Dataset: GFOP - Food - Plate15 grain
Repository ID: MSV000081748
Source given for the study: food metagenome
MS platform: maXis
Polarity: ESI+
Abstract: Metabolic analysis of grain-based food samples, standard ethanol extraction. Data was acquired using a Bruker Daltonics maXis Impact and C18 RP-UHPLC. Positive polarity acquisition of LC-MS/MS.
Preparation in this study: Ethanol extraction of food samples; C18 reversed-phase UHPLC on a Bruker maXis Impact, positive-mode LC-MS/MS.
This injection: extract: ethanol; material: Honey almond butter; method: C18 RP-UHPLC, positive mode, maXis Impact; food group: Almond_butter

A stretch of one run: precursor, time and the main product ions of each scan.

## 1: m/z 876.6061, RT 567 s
860.598 7
859.593 7
858.601 18
697.547 10
696.548 18
617.516 7
597.415 6
535.488 16
534.489 71
518.489 9
517.484 21
516.479 55
504.477 11
328.110 9
283.019 10
280.264 20
272.260 11
263.257 20
262.253 100
250.254 7
245.224 7
184.073 50

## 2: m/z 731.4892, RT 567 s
616.500 8
615.501 13
575.495 4
574.491 35
573.487 100
351.254 6
340.294 4
339.288 19
333.236 5
317.250 8
313.271 4
277.215 11
261.224 7
259.208 11
241.194 5
227.130 5
184.072 11
175.146 4
161.133 6
151.112 5
149.132 4
121.101 4

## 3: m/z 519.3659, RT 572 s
519.363 100
517.397 4
339.292 5
184.074 7
181.080 8

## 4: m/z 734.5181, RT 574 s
734.519 100
731.501 2
599.508 2
599.427 2
590.480 1
589.491 1
574.490 3
573.491 7
552.501 1
339.287 1
184.073 6

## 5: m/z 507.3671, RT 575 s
507.364 100
313.270 6
196.100 5
195.099 7
147.046 6

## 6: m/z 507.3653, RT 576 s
507.367 100
370.331 4
325.332 3
324.323 4
313.279 6
195.099 5
184.072 4
148.047 5
147.044 15

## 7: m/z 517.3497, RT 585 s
474.324 9
473.320 31
457.325 5
451.379 4
418.255 10
417.257 65
362.195 21
361.193 100
306.136 6
305.128 19
249.067 5
184.073 4
165.091 11

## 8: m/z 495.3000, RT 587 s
495.301 100
475.320 2
184.075 3

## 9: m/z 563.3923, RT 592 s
563.392 100
561.402 5
560.396 3
339.283 4
310.312 2
282.278 6
281.136 4
225.110 14
165.090 5
125.096 2

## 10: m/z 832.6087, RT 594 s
832.606 18
574.496 3
573.489 9
185.077 5
184.073 100

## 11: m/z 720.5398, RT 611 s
720.541 100
717.516 1
670.452 1
641.434 2
554.365 1
545.399 1
538.515 2
537.504 6
536.509 4
437.284 4
382.269 1
381.264 5
184.074 5
108.085 1

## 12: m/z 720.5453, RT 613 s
720.544 100
717.533 7
717.489 7
699.466 5
641.944 5
612.421 5
438.293 5
437.283 8
409.768 5
382.268 4
381.262 20
184.074 12
175.120 4
117.089 6

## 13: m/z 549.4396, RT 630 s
549.440 100
181.061 2

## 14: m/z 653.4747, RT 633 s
653.474 100
650.494 6
619.532 8
373.239 8
355.282 11
340.289 6
339.290 33
337.272 7
317.206 11
295.229 8
277.216 9
95.086 6

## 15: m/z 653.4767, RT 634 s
653.476 100
651.523 12
619.518 4
373.238 7
351.258 4
340.296 5
339.293 16
337.277 5
317.208 16
95.086 4

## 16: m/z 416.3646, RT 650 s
416.365 32
205.124 3
192.109 2
191.106 17
177.091 6
164.083 3
163.074 3
152.080 16
151.075 100
150.067 31
149.092 2
137.059 2
123.078 3
122.072 3

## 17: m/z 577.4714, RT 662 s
577.472 100
575.498 6
299.306 6
160.074 13

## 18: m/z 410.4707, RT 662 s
410.471 100
408.421 12
156.138 7

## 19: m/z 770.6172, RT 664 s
767.526 5
753.612 6
752.599 12
591.555 11
590.552 25
575.556 6
574.558 11
573.541 17
572.543 30
560.541 7
328.317 7
280.263 17
263.252 16
262.252 100
250.256 7
245.225 8
233.226 4
233.177 4
184.073 64
175.132 7
166.128 6
117.088 9

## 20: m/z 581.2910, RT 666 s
454.369 4
453.367 39
452.364 100
429.370 4
205.096 8
189.074 4
188.070 30
186.065 3
160.073 2
159.089 6

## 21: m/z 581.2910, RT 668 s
454.372 7
453.364 40
452.363 100
205.097 7
204.077 3
189.075 2
188.068 13
186.065 2
159.093 4

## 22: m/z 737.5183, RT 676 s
601.509 5
600.508 34
599.504 100
337.273 9
306.278 7
263.236 10
245.226 2
163.148 2
137.132 2
123.115 3
109.100 3
95.086 2
81.071 2

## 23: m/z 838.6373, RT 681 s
838.639 100
836.558 1
797.290 1
796.536 1
700.478 1
680.623 1
662.605 1
624.407 1
612.415 1
467.304 1
438.290 1
308.271 1
307.266 1
233.177 1
184.071 1
175.130 1
151.148 1
117.093 1

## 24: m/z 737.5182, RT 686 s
641.433 2
612.413 2
601.509 3
600.505 30
599.503 100
583.393 3
554.374 3
525.345 3
496.327 4
467.314 2
438.283 3
337.272 7
306.278 9
263.236 6
245.229 3
175.131 2
149.134 2
137.133 2
123.117 3
117.090 3
109.100 2

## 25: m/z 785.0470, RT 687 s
783.291 59
782.934 57
736.491 75
700.480 67
678.452 64
621.424 75
613.481 61
562.360 93
554.372 55
525.367 69
505.327 82
504.334 61
497.323 59
496.327 64
466.296 82
463.291 76
459.964 85
388.240 69
307.265 78
262.253 100
233.175 76
175.134 77

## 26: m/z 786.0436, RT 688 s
786.032 38
784.486 100
784.417 11
784.282 11
728.992 8
641.425 10
620.405 8
612.918 11
583.891 8
479.310 9
446.289 9
439.226 9
438.294 9
417.258 8
325.211 9
307.256 9
233.173 16
215.148 9
185.988 8
117.091 22
108.085 11
99.082 11

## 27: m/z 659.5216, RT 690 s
659.523 100
657.511 2
377.265 2
321.233 4

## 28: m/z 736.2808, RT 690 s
699.473 4
612.916 5
612.410 5
600.506 21
599.504 100
583.896 3
583.389 6
554.369 6
525.354 5
496.326 7
467.802 3
467.304 3
438.288 4
409.767 4
409.268 6
351.222 3
337.275 5
306.278 7
263.238 6
245.222 4
186.123 4
123.116 5

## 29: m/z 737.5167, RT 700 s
670.951 4
641.947 4
612.911 4
600.506 37
599.504 100
583.400 4
554.372 6
525.848 4
525.352 5
496.327 5
493.329 4
474.316 5
467.308 8
438.288 8
409.270 6
380.244 6
337.275 8
306.278 7
263.236 12
133.101 4
117.090 6
95.083 5

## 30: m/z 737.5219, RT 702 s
699.478 7
670.958 6
612.913 9
612.419 6
600.506 32
599.505 100
583.894 5
583.399 8
554.371 5
525.354 6
505.337 6
496.826 5
496.328 10
467.810 5
467.313 6
447.290 6
438.288 7
409.267 5
380.246 7
306.284 5
263.238 6
175.133 7
